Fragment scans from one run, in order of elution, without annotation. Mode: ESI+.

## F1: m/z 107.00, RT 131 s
> 76.999|48
> 79.022|8
> 79.055|23
> 86.004|100
> 95.009|24

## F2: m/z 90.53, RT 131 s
> 76.999|46
> 78.995|11
> 79.018|87
> 83.010|7
> 84.946|7
> 86.004|72
> 87.004|10
> 88.000|56
> 88.005|100
> 88.024|29

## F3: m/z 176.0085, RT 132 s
> 97.995|5
> 107.000|46
> 116.005|100
> 125.011|8
> 137.002|7
> 146.007|10

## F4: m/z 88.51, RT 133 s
> 76.999|42
> 79.022|7
> 86.004|100

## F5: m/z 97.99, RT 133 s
> 76.999|44
> 79.022|8
> 86.004|100
> 87.005|6
> 95.009|22

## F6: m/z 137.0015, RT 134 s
> 76.999|12
> 86.004|28
> 95.009|6
> 107.000|35
> 116.005|100
> 125.011|6

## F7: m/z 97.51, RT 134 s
> 76.999|45
> 79.022|9
> 86.004|100
> 95.009|23

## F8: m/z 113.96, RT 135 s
> 79.055|13
> 90.948|100
> 91.058|19
> 96.081|5
> 113.964|42

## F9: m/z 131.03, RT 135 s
> 88.020|4
> 89.940|100
> 107.951|87
> 108.017|14
> 113.999|95
> 116.966|7
> 125.961|45

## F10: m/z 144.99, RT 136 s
> 79.022|93
> 84.960|6
> 90.948|6
> 105.981|9
> 114.986|100
> 116.910|6
> 121.966|23
> 122.019|57
> 123.992|89
> 134.920|47

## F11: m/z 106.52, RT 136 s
> 76.999|46
> 79.022|8
> 79.055|20
> 86.004|100
> 95.009|27

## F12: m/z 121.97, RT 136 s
> 80.946|80
> 98.956|20
> 116.966|100

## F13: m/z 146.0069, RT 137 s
> 79.022|5
> 86.004|5
> 87.044|14
> 97.995|5
> 107.000|27
> 116.005|100
> 125.011|10

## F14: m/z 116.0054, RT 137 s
> 75.027|51
> 76.999|42
> 79.022|4
> 86.004|100
> 93.037|56
> 95.009|26
> 107.000|42
> 116.005|89

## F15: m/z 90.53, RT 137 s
> 76.999|12
> 77.076|5
> 78.995|9
> 79.018|29
> 84.946|6
> 86.004|100
> 88.000|21
> 88.005|95
> 88.073|5

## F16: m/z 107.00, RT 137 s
> 76.999|46
> 79.022|9
> 79.055|25
> 86.004|100
> 95.009|25

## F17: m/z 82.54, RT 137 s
> 80.035|100

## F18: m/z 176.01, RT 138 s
> 97.995|6
> 107.000|46
> 116.005|100
> 125.011|8
> 137.001|8
> 146.007|11

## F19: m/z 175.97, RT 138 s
> 97.995|6
> 107.000|50
> 116.005|100
> 125.011|8
> 137.002|8
> 146.007|12
> 175.973|14

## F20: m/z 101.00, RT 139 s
> 82.012|41
> 82.943|6
> 83.050|100
> 86.004|7
> 87.002|8
> 101.003|61

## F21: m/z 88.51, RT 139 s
> 76.999|42
> 79.022|8
> 86.004|100

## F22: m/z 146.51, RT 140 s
> 76.999|7
> 79.022|6
> 86.004|9
> 87.045|18
> 97.995|6
> 107.000|46
> 107.998|5
> 115.984|4
> 116.005|100
> 117.003|9
> 123.965|7
> 125.011|8
> 137.011|10

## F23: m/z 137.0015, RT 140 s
> 76.999|16
> 86.004|32
> 95.009|5
> 97.995|7
> 107.000|59
> 116.005|100
> 125.011|5

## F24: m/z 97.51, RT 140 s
> 76.999|44
> 79.022|8
> 86.004|100
> 95.009|25

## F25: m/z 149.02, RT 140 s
> 80.946|2
> 89.940|1
> 93.034|1
> 98.956|1
> 108.017|1
> 115.970|3
> 116.966|11
> 121.029|13
> 121.040|2
> 121.966|2
> 130.966|1
> 138.986|1
> 139.009|1
> 149.023|100

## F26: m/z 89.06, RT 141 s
> 76.999|23
> 77.999|26
> 79.022|5
> 82.011|7
> 86.004|59
> 87.005|100

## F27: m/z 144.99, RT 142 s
> 79.022|100
> 84.960|6
> 103.956|6
> 105.981|7
> 114.986|99
> 116.910|9
> 121.966|46
> 122.019|83
> 123.992|95
> 134.920|49

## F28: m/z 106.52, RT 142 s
> 76.999|39
> 79.022|8
> 79.055|18
> 86.004|100
> 95.009|29

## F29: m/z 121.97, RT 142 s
> 80.946|83
> 98.956|21
> 116.966|100

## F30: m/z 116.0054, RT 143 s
> 75.027|57
> 76.999|31
> 79.022|6
> 86.004|89
> 92.949|4
> 93.037|46
> 95.009|26
> 107.000|18
> 108.995|4
> 116.005|100

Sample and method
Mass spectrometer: Q Exactive
Study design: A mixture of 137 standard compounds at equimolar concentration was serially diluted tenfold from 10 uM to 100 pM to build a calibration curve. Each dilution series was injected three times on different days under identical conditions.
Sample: method: Q Exactive; run type: standard; dose: 10 uM; material: mixture of 137 standard compounds
Dataset: 137 Standarts QE No Background
Tags: Calibration Curve, 137 Standards
